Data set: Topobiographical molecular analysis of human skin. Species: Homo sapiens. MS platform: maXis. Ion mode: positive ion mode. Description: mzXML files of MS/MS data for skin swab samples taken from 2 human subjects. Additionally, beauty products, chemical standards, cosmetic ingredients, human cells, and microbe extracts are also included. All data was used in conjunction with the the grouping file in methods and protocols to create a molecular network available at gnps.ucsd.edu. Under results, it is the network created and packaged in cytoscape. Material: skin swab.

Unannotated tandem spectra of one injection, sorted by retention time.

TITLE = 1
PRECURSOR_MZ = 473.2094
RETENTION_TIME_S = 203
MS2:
124.0786:90%;133.0872:81%;168.1057:77%
186.9411:87%;370.9821:100%;374.1288:87%
441.3308:87%;456.1296:81%;467.1633:97%
467.9026:84%

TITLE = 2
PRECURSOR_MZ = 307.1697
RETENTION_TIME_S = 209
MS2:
109.1063:69%;123.0465:66%;131.0843:60%
169.0555:60%;217.1231:66%;227.0394:63%
231.0528:74%;248.1735:74%;305.1351:100%
305.1618:63%

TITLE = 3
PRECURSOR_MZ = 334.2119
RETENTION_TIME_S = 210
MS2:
105.0333:34%;149.0585:84%;150.0624:68%
155.1049:31%;162.0219:39%;195.1739:31%
213.1825:100%;264.0870:27%;318.1679:27%
332.2446:49%

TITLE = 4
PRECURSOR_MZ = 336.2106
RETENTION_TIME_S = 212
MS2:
116.0160:21%;130.0507:10%;144.0108:14%
162.0218:100%;164.0176:14%;215.1431:11%
232.1814:12%;317.1158:16%;318.1734:98%
319.1754:11%

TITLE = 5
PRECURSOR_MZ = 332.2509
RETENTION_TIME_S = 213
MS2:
105.0332:25%;144.0111:20%;149.0599:23%
162.0214:100%;219.1756:13%;247.0877:14%
273.1692:15%;273.2076:14%;318.1740:42%
329.2861:15%

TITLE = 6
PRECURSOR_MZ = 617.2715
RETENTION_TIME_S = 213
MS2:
115.0412:35%;221.1404:39%;235.0957:39%
284.1743:53%;307.1630:51%;335.1974:100%
336.2010:46%;349.1935:42%;477.2814:35%
570.3657:41%

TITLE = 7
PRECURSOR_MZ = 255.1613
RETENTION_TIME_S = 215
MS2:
103.0729:33%;111.0798:21%;170.0448:47%
177.1031:100%;178.0809:23%;178.1010:31%
184.1570:27%;193.0990:22%;253.1114:25%
253.1413:30%

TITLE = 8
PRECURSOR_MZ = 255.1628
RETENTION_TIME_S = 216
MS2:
109.0993:64%;125.1093:45%;128.0272:44%
135.1189:69%;170.0457:100%;177.1026:47%
178.0982:84%;213.1078:56%;213.9243:47%
253.1160:45%

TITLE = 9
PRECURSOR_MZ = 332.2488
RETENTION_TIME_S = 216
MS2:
105.0340:60%;149.0616:100%;150.0632:75%
153.1353:42%;177.0186:45%;189.1084:44%
239.2260:44%;257.0652:44%;314.1742:47%
318.2753:45%

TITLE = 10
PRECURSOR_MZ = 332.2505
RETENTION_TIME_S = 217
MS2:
123.1162:11%;144.0435:19%;145.0498:41%
149.0591:100%;150.0560:18%;153.1282:13%
255.1585:34%;273.1667:25%;277.1820:12%
307.0570:12%

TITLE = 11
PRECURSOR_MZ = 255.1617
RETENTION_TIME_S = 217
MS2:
101.0937:78%;103.0743:54%;117.0889:57%
123.0753:65%;135.1212:54%;152.0327:57%
184.1545:100%;219.0787:73%;235.0593:54%
239.1246:59%

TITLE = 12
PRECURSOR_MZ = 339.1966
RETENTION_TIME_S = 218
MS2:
123.0510:13%;153.0738:12%;163.0761:20%
207.0967:12%;243.1907:13%;273.9246:13%
322.2139:13%;328.2769:14%;337.1050:100%
337.1946:49%

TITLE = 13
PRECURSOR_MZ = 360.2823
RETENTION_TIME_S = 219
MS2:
105.0319:23%;121.1004:25%;162.0191:20%
163.0755:94%;184.0745:49%;268.1671:20%
283.1894:100%;327.1313:18%;329.9288:19%
344.0707:17%

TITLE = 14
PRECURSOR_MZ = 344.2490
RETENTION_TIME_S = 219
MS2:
93.0601:42%;105.0322:73%;123.1155:65%
130.0493:87%;131.0320:47%;161.1371:42%
163.0760:100%;285.1704:53%;305.0857:42%
327.1935:61%

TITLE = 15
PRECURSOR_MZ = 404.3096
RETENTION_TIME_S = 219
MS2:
122.0803:81%;126.0642:100%;169.0479:72%
184.1274:78%;251.1240:94%;274.1023:78%
288.9218:78%;329.9288:78%;334.2838:78%
346.9347:75%

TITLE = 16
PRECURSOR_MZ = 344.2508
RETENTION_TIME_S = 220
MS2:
105.0349:28%;141.1255:50%;145.0546:28%
151.0781:18%;163.0757:100%;285.1765:30%
291.1954:24%;293.2114:28%;311.2215:17%
312.2778:18%

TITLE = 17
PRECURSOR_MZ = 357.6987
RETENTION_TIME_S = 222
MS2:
95.0866:28%;104.1070:61%;123.0423:18%
151.1442:24%;162.0217:26%;163.0734:37%
179.0487:97%;180.0541:24%;184.0745:100%
253.1760:23%

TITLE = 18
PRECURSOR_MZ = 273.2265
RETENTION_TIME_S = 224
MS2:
105.0692:23%;119.0854:15%;129.0673:18%
147.1177:20%;159.1163:37%;199.1475:28%
201.1636:21%;255.2098:100%;256.2116:30%
258.2491:20%

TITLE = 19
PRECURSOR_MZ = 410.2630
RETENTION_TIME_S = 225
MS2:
117.0680:19%;144.0931:11%;145.0989:13%
147.0783:12%;159.1166:12%;243.0706:12%
255.2104:100%;256.2092:15%;353.1715:15%
391.2522:11%

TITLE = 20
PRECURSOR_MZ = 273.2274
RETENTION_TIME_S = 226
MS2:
105.0707:9%;145.0999:16%;147.1175:18%
159.1177:32%;161.1309:12%;173.1323:17%
200.1501:10%;201.1608:16%;255.2098:100%
256.2130:12%

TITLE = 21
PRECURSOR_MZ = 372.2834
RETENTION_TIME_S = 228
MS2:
165.1636:88%;183.1736:100%;184.0708:95%
208.8830:65%;211.1692:98%;212.0152:65%
295.1910:78%;337.1835:62%;338.1991:62%
340.1177:70%

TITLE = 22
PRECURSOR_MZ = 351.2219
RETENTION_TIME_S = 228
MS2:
105.0740:46%;123.1172:52%;187.1069:52%
233.1519:52%;251.1295:40%;255.2102:50%
289.1820:79%;332.0483:42%;349.1629:48%
349.1958:100%

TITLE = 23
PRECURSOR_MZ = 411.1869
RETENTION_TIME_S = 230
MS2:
109.0648:7%;168.0799:7%;184.0249:8%
217.0825:100%;218.0851:25%;225.0483:9%
232.0785:8%;312.9385:8%;378.3516:9%
385.1962:7%

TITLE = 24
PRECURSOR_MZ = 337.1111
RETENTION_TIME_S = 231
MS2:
105.0312:63%;209.1129:37%;217.9824:40%
239.1368:52%;239.9779:42%;277.1712:60%
297.0616:80%;314.0733:47%;335.1812:70%
335.2171:100%

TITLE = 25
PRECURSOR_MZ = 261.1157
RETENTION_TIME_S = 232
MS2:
100.0469:43%;142.9432:45%;159.0794:48%
165.1698:50%;182.0614:57%;189.1084:55%
259.0838:43%;259.1190:43%;259.2343:100%

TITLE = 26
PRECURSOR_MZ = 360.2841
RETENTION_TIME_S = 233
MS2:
105.0338:100%;144.0220:40%;163.0740:86%
181.1550:56%;199.1688:49%;215.1427:41%
241.0901:43%;283.1923:41%;323.1818:51%
332.7661:46%

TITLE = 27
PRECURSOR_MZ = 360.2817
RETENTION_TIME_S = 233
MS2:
98.0583:26%;105.0311:37%;163.0746:100%
195.1044:22%;197.1592:27%;198.0619:25%
236.0936:23%;283.1911:38%;341.0937:23%
354.1897:24%

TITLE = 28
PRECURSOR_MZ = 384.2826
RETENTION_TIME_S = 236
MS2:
103.0742:84%;179.0522:52%;181.0809:60%
197.0643:50%;205.1557:62%;308.0445:50%
324.0902:54%;351.2151:62%;352.9597:60%
382.2514:100%

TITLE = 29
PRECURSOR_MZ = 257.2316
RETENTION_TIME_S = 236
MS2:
103.0757:61%;107.0848:49%;109.1007:42%
119.0855:45%;135.1154:100%;147.1166:90%
149.1337:80%;161.1317:55%;162.1355:60%
175.1436:71%

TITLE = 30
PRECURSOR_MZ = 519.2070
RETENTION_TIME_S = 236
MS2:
107.0828:68%;133.1043:84%;206.0366:87%
292.0392:71%;462.2657:77%;464.2629:100%
477.2206:87%;479.3512:87%;480.2847:94%
489.1384:71%

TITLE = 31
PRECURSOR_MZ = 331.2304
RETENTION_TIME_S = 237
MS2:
101.0692:18%;129.0658:48%;130.0495:100%
147.0759:71%;149.0602:22%;167.1435:36%
184.1666:16%;296.1839:46%;313.2107:67%
314.2168:15%

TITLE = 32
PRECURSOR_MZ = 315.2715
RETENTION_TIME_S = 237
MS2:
105.0350:4%;130.0485:4%;149.0589:12%
212.1999:100%;213.2041:13%;255.1619:10%
313.2107:6%

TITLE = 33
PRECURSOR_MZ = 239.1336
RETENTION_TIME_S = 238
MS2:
105.0334:65%;106.0381:5%;163.0746:100%
164.0779:14%

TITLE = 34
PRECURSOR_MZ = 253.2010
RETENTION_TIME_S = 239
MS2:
115.0538:20%;142.0753:21%;145.1015:30%
155.0829:23%;157.1000:27%;163.0742:100%
171.1162:30%;182.1120:33%;183.1101:31%
197.1309:43%

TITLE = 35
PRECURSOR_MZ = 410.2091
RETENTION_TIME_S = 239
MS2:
157.0995:17%;169.0987:13%;197.1327:14%
253.1936:100%;254.1979:17%;271.2043:43%
272.2110:16%;295.0926:15%;351.1584:42%
352.1644:21%

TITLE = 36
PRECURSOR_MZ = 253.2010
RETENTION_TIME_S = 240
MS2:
133.1025:55%;159.1192:68%;163.0745:100%
165.0724:41%;167.0836:71%;171.1375:42%
197.1339:88%;198.1325:57%;211.1460:46%
233.0725:46%

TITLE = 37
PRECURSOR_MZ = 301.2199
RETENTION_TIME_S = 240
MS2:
102.0540:10%;129.0652:52%;130.0492:96%
137.1331:31%;147.0752:100%;148.0790:10%
173.1716:9%;258.2475:10%;283.1971:11%
301.2160:10%

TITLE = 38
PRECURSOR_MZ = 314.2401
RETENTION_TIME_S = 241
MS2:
144.1013:7%;153.1276:18%;171.1370:11%
255.1588:100%;256.1607:13%

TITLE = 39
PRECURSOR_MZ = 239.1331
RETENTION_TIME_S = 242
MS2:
105.0332:25%;117.0904:9%;163.0755:100%
164.0776:13%

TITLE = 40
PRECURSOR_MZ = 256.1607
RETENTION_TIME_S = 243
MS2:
105.0328:19%;117.0899:15%;123.0430:5%
163.0747:100%;164.0781:8%;239.1269:8%

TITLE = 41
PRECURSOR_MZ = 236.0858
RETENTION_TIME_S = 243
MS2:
105.0342:37%;117.0905:22%;163.0750:100%

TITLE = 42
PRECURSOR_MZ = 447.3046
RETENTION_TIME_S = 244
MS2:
111.0441:11%;155.0684:15%;227.1237:5%
245.1345:8%;261.1121:5%;355.1744:5%
413.2233:6%;433.2060:100%;434.2109:18%
436.8814:5%

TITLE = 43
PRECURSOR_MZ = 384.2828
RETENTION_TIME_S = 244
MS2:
163.1474:26%;205.1583:23%;206.1726:21%
223.1688:100%;309.2047:17%;310.2362:19%
311.0510:22%;325.2029:28%;341.0859:29%
365.6594:16%

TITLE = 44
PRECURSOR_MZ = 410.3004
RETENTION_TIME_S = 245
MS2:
106.9923:45%;133.0997:47%;145.1024:47%
162.0607:100%;211.0898:47%;253.1932:51%
289.1414:53%;291.1734:59%;309.1621:47%
395.3568:47%

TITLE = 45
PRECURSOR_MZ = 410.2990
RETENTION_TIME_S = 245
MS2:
135.0812:52%;142.9408:57%;147.0439:100%
203.1785:52%;208.1078:52%;262.0974:55%
277.8774:62%;329.9395:60%;335.9214:57%
408.2109:69%

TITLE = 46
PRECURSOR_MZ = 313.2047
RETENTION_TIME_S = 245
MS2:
105.0341:86%;105.0699:86%;123.1172:77%
142.1622:83%;209.1186:97%;255.1562:100%
257.1734:80%;267.8546:71%;271.1494:91%
277.2103:94%

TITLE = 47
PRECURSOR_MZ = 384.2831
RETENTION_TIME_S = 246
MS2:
99.0768:17%;144.1052:17%;189.1622:15%
195.1720:22%;205.1577:33%;206.1553:15%
223.1697:100%;309.2029:13%;325.2012:36%
382.2558:27%

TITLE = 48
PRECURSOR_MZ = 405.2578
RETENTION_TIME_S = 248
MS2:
189.1113:14%;217.1421:21%;227.1245:39%
228.1317:14%;245.1361:28%;369.2234:20%
370.2291:14%;387.2369:100%;388.2424:45%
389.2465:14%

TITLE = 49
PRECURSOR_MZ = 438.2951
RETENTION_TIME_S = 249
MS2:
93.0678:60%;102.0915:54%;146.0067:54%
149.0930:56%;204.8909:70%;234.1152:54%
373.9135:54%;435.2703:100%;436.2068:56%
436.2658:58%

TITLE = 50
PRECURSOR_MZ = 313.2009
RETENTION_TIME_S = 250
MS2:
105.0338:5%;111.0064:4%;133.1043:5%
137.1346:6%;149.0603:10%;271.2664:5%
272.0784:4%;275.1631:5%;295.1391:5%
313.1986:100%

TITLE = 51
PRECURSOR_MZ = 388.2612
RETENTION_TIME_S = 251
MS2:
94.0349:13%;143.0691:8%;149.0170:8%
155.0701:8%;183.1062:8%;189.1572:8%
301.9370:8%;328.9361:9%;385.2785:20%
386.2884:100%

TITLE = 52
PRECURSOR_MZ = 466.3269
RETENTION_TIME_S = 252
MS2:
213.1640:7%;319.2446:6%;337.2490:13%
412.2834:100%;413.2886:21%;414.2880:8%
430.2923:50%;431.2979:15%;448.3059:13%
449.3098:7%

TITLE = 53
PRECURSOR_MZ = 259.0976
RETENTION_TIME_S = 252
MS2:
95.0828:50%;103.0782:59%;117.0930:100%
125.0638:64%;125.1305:55%;140.9604:52%
162.1405:52%;233.1205:75%;234.1089:52%
257.2512:100%

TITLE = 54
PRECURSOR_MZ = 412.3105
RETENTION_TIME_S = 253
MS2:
105.0699:15%;117.0673:13%;142.9379:24%
255.2096:100%;256.2130:17%;273.2201:47%
353.1794:67%;354.1793:19%;371.1864:23%
410.2901:15%

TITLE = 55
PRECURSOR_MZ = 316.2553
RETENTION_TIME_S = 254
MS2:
105.0351:13%;130.0529:9%;149.0596:42%
155.1433:26%;202.1057:9%;213.0033:12%
257.1734:100%;258.1780:17%;296.1918:9%
314.2017:14%

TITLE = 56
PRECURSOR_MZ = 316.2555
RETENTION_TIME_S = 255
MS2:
95.0498:6%;105.0339:8%;130.0494:9%
149.0589:20%;155.1419:15%;185.1808:6%
212.1973:6%;216.0959:6%;257.1730:100%
258.1763:18%

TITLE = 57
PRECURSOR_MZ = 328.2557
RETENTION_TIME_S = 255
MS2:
144.0991:6%;167.1412:15%;185.1556:12%
267.2669:11%;269.1749:100%;270.1776:10%
271.1712:8%;285.2765:19%;286.2816:5%
303.2902:9%

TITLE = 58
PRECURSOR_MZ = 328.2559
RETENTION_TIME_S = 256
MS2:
137.1346:4%;144.1012:6%;167.1420:21%
185.1504:9%;226.2150:7%;269.1741:100%
270.1760:20%;285.2773:13%;303.2896:4%

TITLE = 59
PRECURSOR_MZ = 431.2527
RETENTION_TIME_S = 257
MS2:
105.0705:16%;145.1012:33%;161.1310:17%
227.1255:24%;245.1369:16%;255.2097:100%
256.2152:19%;273.2187:10%;321.1351:9%
415.2287:17%

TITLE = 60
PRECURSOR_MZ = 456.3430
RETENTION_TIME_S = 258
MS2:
120.0830:100%;146.0908:77%;219.9622:73%
238.0527:80%;253.0770:77%;293.1635:73%
328.0966:80%;361.2248:77%;417.6538:73%
439.1281:90%
